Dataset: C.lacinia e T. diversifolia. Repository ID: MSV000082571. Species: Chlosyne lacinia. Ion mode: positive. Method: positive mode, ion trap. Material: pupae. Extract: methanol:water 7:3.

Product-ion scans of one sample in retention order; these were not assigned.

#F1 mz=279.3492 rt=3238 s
149.0969 100
219.1606 92
205.1580 26
201.1694 20
237.8987 7
223.0230 5
197.1486 4
191.1964 4
215.2029 3

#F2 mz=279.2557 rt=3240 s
149.1368 100
219.1195 72
205.0738 21
201.1252 17
220.1173 5
261.2240 4
223.2107 3
209.2099 1

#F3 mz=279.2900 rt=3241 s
149.1517 100
219.1076 55
205.1619 34
201.1841 11
223.1222 8
167.0657 4
261.1517 4
204.8318 3
243.1791 2
173.1171 1

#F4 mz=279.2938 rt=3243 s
149.1071 100
219.1340 55
205.1491 43
201.1521 7
191.1774 3
190.8996 2
261.0255 2
163.1481 2
223.2733 2
199.0230 1

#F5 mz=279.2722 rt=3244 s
149.1287 100
205.1577 46
219.1217 35
201.0951 6
193.1482 3
215.2102 2
204.0256 1

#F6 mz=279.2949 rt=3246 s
149.1218 100
219.1519 56
205.1239 33
201.1255 13
223.1665 8
204.8616 7
195.2422 5
260.3055 3
243.2744 2
241.8042 2

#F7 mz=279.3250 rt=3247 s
149.1438 100
219.1069 55
205.1301 36
201.1094 7
223.1173 6
191.2316 3
261.1485 3
177.1172 3
167.0414 2
221.2731 2

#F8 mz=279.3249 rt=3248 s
149.1262 100
219.1415 73
205.1215 39
201.1178 12
191.1531 6
239.0231 3
218.7476 2
261.2734 1
235.2419 1
260.3043 1

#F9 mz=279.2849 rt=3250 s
149.1193 100
219.1372 73
205.1363 45
201.2017 7
223.1770 3
191.1772 3
197.1795 2
167.1822 2
236.1794 2
159.1169 2

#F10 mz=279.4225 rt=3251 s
149.1277 100
219.1287 47
205.1327 43
204.1849 7
201.1163 5
255.9607 4
215.2421 3
254.9604 3
172.9964 2
187.1167 2

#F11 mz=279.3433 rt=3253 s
149.1123 100
219.1278 58
205.1057 45
243.1861 7
215.0946 5
223.1577 4
201.1400 4
177.1481 3
255.9920 3
233.1637 2

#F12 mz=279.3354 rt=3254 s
149.1246 100
219.1149 87
205.1296 40
204.8143 14
223.1379 6
201.0586 4
263.1481 3
220.1171 3
180.1169 3
191.1481 1

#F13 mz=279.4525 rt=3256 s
149.1335 100
219.1306 62
205.1155 18
223.1669 8
201.1705 7
261.2106 2
255.9294 2
169.1483 2
215.2105 2
221.0863 2

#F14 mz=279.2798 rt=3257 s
149.1132 100
219.1629 60
205.1189 36
261.2793 9
201.1180 7
191.0144 3
159.1795 3
223.1471 2
248.2732 2
215.0856 2

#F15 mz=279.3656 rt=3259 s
149.0839 100
219.1292 80
205.0844 68
201.1360 9
223.2398 9
153.0857 7
225.0233 3
235.0858 3
204.0717 2
159.0849 1

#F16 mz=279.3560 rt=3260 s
149.1196 100
219.1591 74
205.1356 42
201.0863 11
204.8509 7
261.1565 6
191.1178 6
143.0537 2

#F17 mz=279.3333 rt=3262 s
149.1315 100
219.1561 53
205.1060 34
243.0818 10
223.1095 4
163.1170 4
261.2400 3
200.8668 3
201.1693 2
191.1792 1

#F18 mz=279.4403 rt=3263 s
149.1015 100
219.1812 64
205.1290 33
261.1794 6
191.1312 5
201.0081 5
223.2048 4
237.9793 3
215.2421 2
235.1483 2

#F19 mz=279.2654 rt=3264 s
149.1285 100
219.1244 58
205.1511 41
167.0681 11
201.0196 9
247.0891 4
203.2173 3
201.2556 2
243.1596 2
191.1482 2

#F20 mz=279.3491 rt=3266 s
149.0922 100
219.1138 55
205.1234 54
201.1727 12
191.0881 7
261.2626 6
223.2512 4
167.1150 4
243.1795 3
250.8668 2

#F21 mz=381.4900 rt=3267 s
261.1977 100
243.1768 98
215.1666 96
197.1745 59
225.1756 54
181.1683 53
275.1712 36
293.2210 36
173.1711 23
199.1807 22

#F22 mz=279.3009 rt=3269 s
149.1171 100
219.1406 49
205.1332 25
201.2123 9
191.2107 6
243.2179 4
223.1928 3
219.8358 2
167.1482 2
169.1170 2

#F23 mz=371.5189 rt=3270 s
147.1575 100
259.2590 62
241.2946 45
355.0998 36
240.8983 15
258.9296 7
223.1172 6
157.1482 5
203.1168 2
265.1476 1

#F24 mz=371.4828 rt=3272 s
129.1704 100
147.1604 58
259.2656 33
241.2222 26
265.1796 7
355.1690 6
240.9046 5
131.0231 4
220.2419 2

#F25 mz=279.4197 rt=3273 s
149.1390 100
219.1496 79
205.1425 46
201.1547 16
223.1403 9
243.0233 3
261.3021 3
191.1520 3
199.0858 2
233.1476 1

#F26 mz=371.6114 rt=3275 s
129.1562 100
147.1788 79
259.2424 43
241.2316 22
355.1107 10
342.9296 5
356.0927 3
354.2734 3
285.1483 2
185.1168 2

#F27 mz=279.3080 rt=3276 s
149.1338 100
219.1428 70
205.1326 47
201.1027 8
223.2217 7
243.1689 6
197.1483 3
260.3090 3
187.0859 2

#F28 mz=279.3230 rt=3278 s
149.1111 100
219.1233 76
205.1073 29
223.1861 7
201.0764 4
187.0855 4
137.1482 3
237.9607 3
167.1379 2
190.9636 2

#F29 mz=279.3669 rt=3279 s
149.1088 100
219.1394 93
205.1249 51
201.0627 12
155.1481 2
243.1250 2
251.1481 1
221.1167 1

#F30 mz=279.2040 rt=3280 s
149.1299 100
205.1668 49
219.1108 27
201.0824 11
256.0233 4
190.1402 4
243.2106 2
191.1480 1
252.8358 1
250.9296 1

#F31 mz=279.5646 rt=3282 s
149.1536 100
219.1425 84
205.1619 38
201.1207 32
191.2095 6
215.1655 4
169.0856 3
243.1478 3
256.9920 3
150.1481 2

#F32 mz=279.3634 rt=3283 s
149.1381 100
205.1454 50
219.1423 43
201.0950 8
261.1567 7
191.1939 4
223.1210 3
215.1895 3
150.1160 2

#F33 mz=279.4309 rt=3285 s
149.1415 100
219.1354 82
205.1560 66
201.1343 16
223.2072 5
203.9903 3
261.1172 2
128.1166 2
191.1078 2
161.1170 1

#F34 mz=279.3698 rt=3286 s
149.1158 100
219.1289 93
205.1181 40
201.1294 12
191.2292 4
198.0856 3
145.1795 1
173.1470 1

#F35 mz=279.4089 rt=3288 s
149.1229 100
219.1295 73
205.1364 32
201.0869 7
223.1912 5
167.1318 5
191.1273 4
165.1591 2
173.1795 2
243.2418 2

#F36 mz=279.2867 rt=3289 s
149.1077 100
219.1346 87
205.0791 33
201.1386 11
263.2731 6
167.0537 4
243.1795 3
255.9293 2
169.2107 2
187.0546 1

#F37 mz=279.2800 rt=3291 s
149.1128 100
205.1225 57
219.1163 52
191.1724 5
243.2581 4
201.2350 3
204.1169 3
166.9916 3
223.2107 2
177.1483 2

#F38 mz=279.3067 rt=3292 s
149.1150 100
219.1257 47
205.1449 43
201.1068 7
223.2245 4
237.1281 3
243.1793 2
261.3045 2

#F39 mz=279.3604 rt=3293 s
149.1032 100
205.1054 54
219.1458 48
201.1066 12
191.0689 5
167.0975 3
247.0544 3
237.8983 2
163.0853 2
223.1554 1

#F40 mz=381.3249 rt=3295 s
243.1958 100
261.1810 62
215.2176 60
225.1916 49
275.2048 32
197.1877 29
201.1434 17
229.1842 12
199.1848 10
181.1924 10

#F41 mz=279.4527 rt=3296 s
149.1141 100
219.1308 73
205.1314 56
201.0784 19
223.1722 5
243.0797 4
167.0752 3
263.2418 3

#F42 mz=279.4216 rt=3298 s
149.1370 100
219.1382 49
205.1304 37
261.1706 8
201.0625 4
223.2097 4
237.2424 3
173.0232 2
113.1165 1

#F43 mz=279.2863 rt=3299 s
149.1545 100
219.1235 50
205.1404 47
201.0354 8
261.2348 6
243.2092 5
223.1010 5
167.0134 5
197.2220 3
233.2132 3

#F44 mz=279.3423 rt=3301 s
149.1379 100
219.1176 55
205.1292 54
223.1515 6
201.0912 5
243.1818 4
191.1558 4
167.0981 3
215.1167 2

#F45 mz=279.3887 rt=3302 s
149.1249 100
219.1291 86
205.1362 77
223.2428 10
201.1384 6
261.1146 6
237.1795 3
185.0856 3
206.0857 3
191.0589 3

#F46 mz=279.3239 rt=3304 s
149.0884 100
219.1598 53
205.1509 42
191.1122 5
201.0884 4
261.2377 3
223.1126 3
190.0587 2
234.2108 2
197.0231 2

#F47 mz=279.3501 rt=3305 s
149.1215 100
219.1284 86
205.1231 55
201.1455 13
173.1737 4
167.0232 4
191.0987 4
223.2097 4
117.1465 2
137.1799 2

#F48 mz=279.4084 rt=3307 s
149.1310 100
205.1261 51
219.1160 51
201.1385 16
223.0848 9
261.1713 7
172.1486 5
167.1631 5
233.1798 3
225.2107 3

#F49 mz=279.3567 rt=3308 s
149.1760 100
205.1204 45
219.1564 33
223.0500 12
243.2959 5
261.1794 4
215.0857 4
220.0230 3
201.0525 3
163.1480 3

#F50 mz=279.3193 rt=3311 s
149.1418 100
219.1134 74
205.1205 64
201.1346 9
223.1983 8
191.1449 5
215.2350 4
261.2626 3
167.1793 3
173.1795 3

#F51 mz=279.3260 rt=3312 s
149.1358 100
205.1627 66
219.1003 56
173.1476 4
222.8670 3
243.0361 3
201.1156 3
223.1248 3
237.8360 3
